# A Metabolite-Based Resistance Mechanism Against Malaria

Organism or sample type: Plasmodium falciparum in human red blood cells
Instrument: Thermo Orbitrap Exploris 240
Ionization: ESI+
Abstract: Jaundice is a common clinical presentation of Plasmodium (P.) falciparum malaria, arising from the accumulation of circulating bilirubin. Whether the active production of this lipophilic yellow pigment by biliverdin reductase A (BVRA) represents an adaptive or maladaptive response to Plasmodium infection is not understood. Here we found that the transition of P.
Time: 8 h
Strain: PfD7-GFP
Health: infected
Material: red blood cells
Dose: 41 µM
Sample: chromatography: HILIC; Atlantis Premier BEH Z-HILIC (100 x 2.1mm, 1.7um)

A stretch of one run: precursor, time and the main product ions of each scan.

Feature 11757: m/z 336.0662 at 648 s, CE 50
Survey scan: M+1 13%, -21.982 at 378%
- Abundant (> 30 %): 314.0274, 222.0664, 152.8515, 132.4138, 128.6956

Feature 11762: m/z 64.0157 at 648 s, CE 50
- Abundant (> 30 %): 43.2521

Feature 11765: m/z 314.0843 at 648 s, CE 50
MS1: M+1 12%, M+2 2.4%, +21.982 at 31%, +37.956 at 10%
- Abundant (> 30 %): 314.0858, 240.2910, 234.1099, 52.8331, 52.4204, 52.2767

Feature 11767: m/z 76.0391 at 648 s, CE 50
- Abundant (> 30 %): 76.0394, 55.4315

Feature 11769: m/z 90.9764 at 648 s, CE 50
- Abundant (> 30 %): 77.6391, 75.9508, 54.9962, 51.1581

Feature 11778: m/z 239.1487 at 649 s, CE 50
- Abundant (> 30 %): 152.9631, 152.0938, 131.1183, 127.8721, 106.0588, 89.0592, 88.0759, 77.9502, 70.0649, 58.9344

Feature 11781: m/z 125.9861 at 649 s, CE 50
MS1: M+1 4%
- Less abundant (10–30 %): 73.3217
- Abundant (> 30 %): 108.0444

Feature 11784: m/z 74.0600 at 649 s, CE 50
- Low abundance (≤ 10 %): 74.0602
- Abundant (> 30 %): 46.0651

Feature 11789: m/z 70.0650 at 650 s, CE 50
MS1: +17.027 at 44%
- Less abundant (10–30 %): 40.5863
- Abundant (> 30 %): 70.0649

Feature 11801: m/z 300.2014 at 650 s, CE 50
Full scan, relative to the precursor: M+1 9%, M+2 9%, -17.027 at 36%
- Abundant (> 30 %): 188.2114, 150.7865, 132.7396, 89.0600

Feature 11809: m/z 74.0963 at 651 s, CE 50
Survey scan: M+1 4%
- Less abundant (10–30 %): 46.0651
- Abundant (> 30 %): 74.0964

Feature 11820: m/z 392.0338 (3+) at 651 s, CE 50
- Abundant (> 30 %): 392.0369, 269.1177, 124.9380

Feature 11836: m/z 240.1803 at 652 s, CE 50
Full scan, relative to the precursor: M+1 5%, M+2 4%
- Abundant (> 30 %): 167.5837, 158.7366, 142.4736, 93.6487, 62.0227, 61.7633, 52.7048

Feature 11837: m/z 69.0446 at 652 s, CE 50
- Less abundant (10–30 %): 64.3067
- Abundant (> 30 %): 69.0446

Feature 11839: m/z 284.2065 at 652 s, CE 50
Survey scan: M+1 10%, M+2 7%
- Abundant (> 30 %): 202.0253, 56.1034

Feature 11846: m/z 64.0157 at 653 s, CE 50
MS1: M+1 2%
- Abundant (> 30 %): 49.9653, 43.0572

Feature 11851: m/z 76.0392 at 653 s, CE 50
- Abundant (> 30 %): 76.0395, 58.4561

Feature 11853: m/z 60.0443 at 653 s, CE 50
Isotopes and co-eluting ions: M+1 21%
- Low abundance (≤ 10 %): 53.9344, 45.4061, 42.0338
- Abundant (> 30 %): 60.0444, 43.0178

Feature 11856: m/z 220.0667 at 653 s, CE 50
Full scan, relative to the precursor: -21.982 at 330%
- Abundant (> 30 %): 209.9084, 177.0614, 70.0664

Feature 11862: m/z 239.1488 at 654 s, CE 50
- Abundant (> 30 %): 158.1835, 152.0378, 143.0328, 131.1181, 89.0600, 89.0115, 88.0758, 70.0653

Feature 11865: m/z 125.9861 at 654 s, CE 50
- Abundant (> 30 %): 108.0444, 101.7913, 94.3992, 84.9595, 58.5088

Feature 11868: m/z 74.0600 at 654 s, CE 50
- Low abundance (≤ 10 %): 74.0602
- Abundant (> 30 %): 46.0651

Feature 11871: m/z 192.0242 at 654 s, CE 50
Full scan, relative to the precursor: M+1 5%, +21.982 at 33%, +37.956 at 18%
- Abundant (> 30 %): 138.3163, 58.1199, 51.9908, 47.2382

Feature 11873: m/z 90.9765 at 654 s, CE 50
- Abundant (> 30 %): 76.3935, 68.1288, 65.6421, 42.7431

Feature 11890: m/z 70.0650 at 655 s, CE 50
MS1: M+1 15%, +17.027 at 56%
- Less abundant (10–30 %): 45.4181
- Abundant (> 30 %): 70.0651

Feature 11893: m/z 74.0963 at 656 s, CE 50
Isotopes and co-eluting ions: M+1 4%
- Less abundant (10–30 %): 46.0651
- Abundant (> 30 %): 74.0964

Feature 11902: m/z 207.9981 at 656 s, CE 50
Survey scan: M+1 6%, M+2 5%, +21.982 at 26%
- Abundant (> 30 %): 140.1261, 137.3849, 97.5796, 95.7784, 87.7002, 84.4278, 78.8273, 60.3765

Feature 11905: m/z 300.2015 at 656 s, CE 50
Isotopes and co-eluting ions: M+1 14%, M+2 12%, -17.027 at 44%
- Abundant (> 30 %): 248.3024, 163.1854, 122.6800, 105.6161, 100.5882, 99.2984, 95.0495, 94.7311, 91.3676, 86.6068, 58.8551, 53.4470

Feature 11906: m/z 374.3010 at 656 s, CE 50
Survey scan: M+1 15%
- Abundant (> 30 %): 212.4577, 190.5360, 104.1706, 52.7856, 51.5796, 51.1805

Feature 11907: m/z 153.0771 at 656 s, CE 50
- Low abundance (≤ 10 %): 142.9120, 95.0652, 59.0596, 43.0585
- Less abundant (10–30 %): 135.0671, 106.0686
- Abundant (> 30 %): 88.0577

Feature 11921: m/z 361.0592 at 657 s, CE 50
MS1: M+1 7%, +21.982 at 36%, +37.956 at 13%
- Less abundant (10–30 %): 75.7572, 68.1817, 60.7933, 55.3034, 51.2082
- Abundant (> 30 %): 214.0063

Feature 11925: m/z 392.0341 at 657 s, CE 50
- Abundant (> 30 %): 310.9185, 151.2336, 124.9377, 112.6557, 68.6396, 59.8496, 59.1200, 53.6768

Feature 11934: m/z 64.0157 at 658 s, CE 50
- Abundant (> 30 %): 41.7170

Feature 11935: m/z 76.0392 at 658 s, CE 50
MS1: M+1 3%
- Abundant (> 30 %): 76.0395, 63.1856, 60.3862, 49.4813

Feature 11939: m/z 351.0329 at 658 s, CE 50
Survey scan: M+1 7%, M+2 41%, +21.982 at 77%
- Abundant (> 30 %): 226.9268, 171.0656, 159.9911, 120.0619, 116.9851, 85.0283

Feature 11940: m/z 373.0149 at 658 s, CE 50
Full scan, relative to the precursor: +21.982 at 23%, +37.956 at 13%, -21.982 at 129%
- Abundant (> 30 %): 336.9966, 213.4233, 181.9725, 58.4621, 51.5436

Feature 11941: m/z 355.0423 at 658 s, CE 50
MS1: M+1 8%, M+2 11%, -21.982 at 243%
- Abundant (> 30 %): 226.0002, 207.9891, 190.0512, 179.7783, 123.9547, 96.9571, 50.9238

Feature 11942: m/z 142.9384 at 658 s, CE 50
- Less abundant (10–30 %): 94.5690, 81.6255, 78.1780, 71.5972, 52.9117, 50.6752, 47.2221, 46.8608, 46.1724, 44.0814
- Abundant (> 30 %): 100.1122, 72.0811

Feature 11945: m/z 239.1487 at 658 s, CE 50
- Abundant (> 30 %): 152.0380, 131.1181, 89.0599, 88.0759, 70.0652

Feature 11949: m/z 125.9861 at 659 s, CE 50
- Less abundant (10–30 %): 123.4256, 118.3747, 77.1077, 50.3821, 50.3791
- Abundant (> 30 %): 108.0447

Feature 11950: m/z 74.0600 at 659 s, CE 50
- Low abundance (≤ 10 %): 74.0600
- Abundant (> 30 %): 46.0651

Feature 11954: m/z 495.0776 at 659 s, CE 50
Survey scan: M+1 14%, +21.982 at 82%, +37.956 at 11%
- Abundant (> 30 %): 240.0186, 175.4793, 164.3474, 128.9875, 86.6068, 84.0444

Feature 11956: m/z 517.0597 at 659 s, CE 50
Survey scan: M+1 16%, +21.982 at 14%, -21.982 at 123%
- Abundant (> 30 %): 215.4118, 210.0164, 148.2923, 136.9183, 66.1925, 56.4105, 55.0717

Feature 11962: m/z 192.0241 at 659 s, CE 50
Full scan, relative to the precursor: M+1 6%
- Abundant (> 30 %): 192.0238, 174.0133, 105.9519, 62.9818, 51.0231

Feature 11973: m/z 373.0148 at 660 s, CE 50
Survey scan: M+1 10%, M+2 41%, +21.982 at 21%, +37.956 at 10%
- Abundant (> 30 %): 345.9812, 255.3331, 234.5828, 220.3616, 180.6818, 101.7748

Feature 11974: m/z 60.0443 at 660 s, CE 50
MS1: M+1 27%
- Low abundance (≤ 10 %): 42.0338
- Abundant (> 30 %): 60.0443, 43.0178

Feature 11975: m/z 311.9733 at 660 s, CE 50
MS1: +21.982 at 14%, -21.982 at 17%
- Abundant (> 30 %): 228.4387, 195.2094, 165.1012, 164.9207, 114.7506, 93.1622, 91.3088, 83.8546, 67.6316

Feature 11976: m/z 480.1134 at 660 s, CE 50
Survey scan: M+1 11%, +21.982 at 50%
- Abundant (> 30 %): 279.6884, 117.8663, 111.6428, 70.4707, 66.2570, 63.1841, 52.1270

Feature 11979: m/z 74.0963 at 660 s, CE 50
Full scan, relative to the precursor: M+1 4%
- Less abundant (10–30 %): 46.0651
- Abundant (> 30 %): 74.0964

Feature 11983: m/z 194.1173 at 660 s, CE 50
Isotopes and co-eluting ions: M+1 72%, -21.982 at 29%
- Less abundant (10–30 %): 107.0490
- Abundant (> 30 %): 194.1174, 135.0440, 58.0652

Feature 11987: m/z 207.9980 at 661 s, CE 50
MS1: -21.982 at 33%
- Abundant (> 30 %): 124.4316, 94.9697, 63.2029, 62.3128, 46.7674

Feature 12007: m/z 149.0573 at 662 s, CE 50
- Low abundance (≤ 10 %): 102.0552, 57.0529, 56.0496
- Less abundant (10–30 %): 131.0535, 103.0584, 84.0444
- Abundant (> 30 %): 85.0476

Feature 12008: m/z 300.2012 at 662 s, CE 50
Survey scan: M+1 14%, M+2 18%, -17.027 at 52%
- Abundant (> 30 %): 229.0966, 162.3428, 58.7454, 58.5802, 58.0294

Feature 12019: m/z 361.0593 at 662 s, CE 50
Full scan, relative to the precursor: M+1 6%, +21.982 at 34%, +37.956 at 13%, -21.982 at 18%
- Less abundant (10–30 %): 222.0945, 219.0544, 117.0598
- Abundant (> 30 %): 214.0063

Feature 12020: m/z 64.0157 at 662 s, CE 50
- Abundant (> 30 %): 52.7601, 48.9102, 47.6145

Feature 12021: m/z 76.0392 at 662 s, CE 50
- Abundant (> 30 %): 76.0393, 73.3837, 72.8021, 71.2437, 68.0569, 61.2882, 60.9560, 58.1046, 54.4819, 51.1458, 51.0905, 50.1868, 49.3416, 49.2559, 44.8307, 44.4429, 41.7070, 40.0390

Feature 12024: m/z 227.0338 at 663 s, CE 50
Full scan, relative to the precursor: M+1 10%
- Abundant (> 30 %): 204.0177, 186.0091, 140.0020, 116.2412, 51.8331

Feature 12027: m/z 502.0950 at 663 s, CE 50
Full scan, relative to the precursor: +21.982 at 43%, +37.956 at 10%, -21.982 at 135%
- Abundant (> 30 %): 57.2516

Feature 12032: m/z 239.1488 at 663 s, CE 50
- Abundant (> 30 %): 131.1180, 89.0598, 88.0759, 70.0652

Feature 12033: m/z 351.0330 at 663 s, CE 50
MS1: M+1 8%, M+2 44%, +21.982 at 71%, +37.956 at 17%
- Abundant (> 30 %): 288.3661, 159.9917, 116.9854, 85.0285, 74.1351
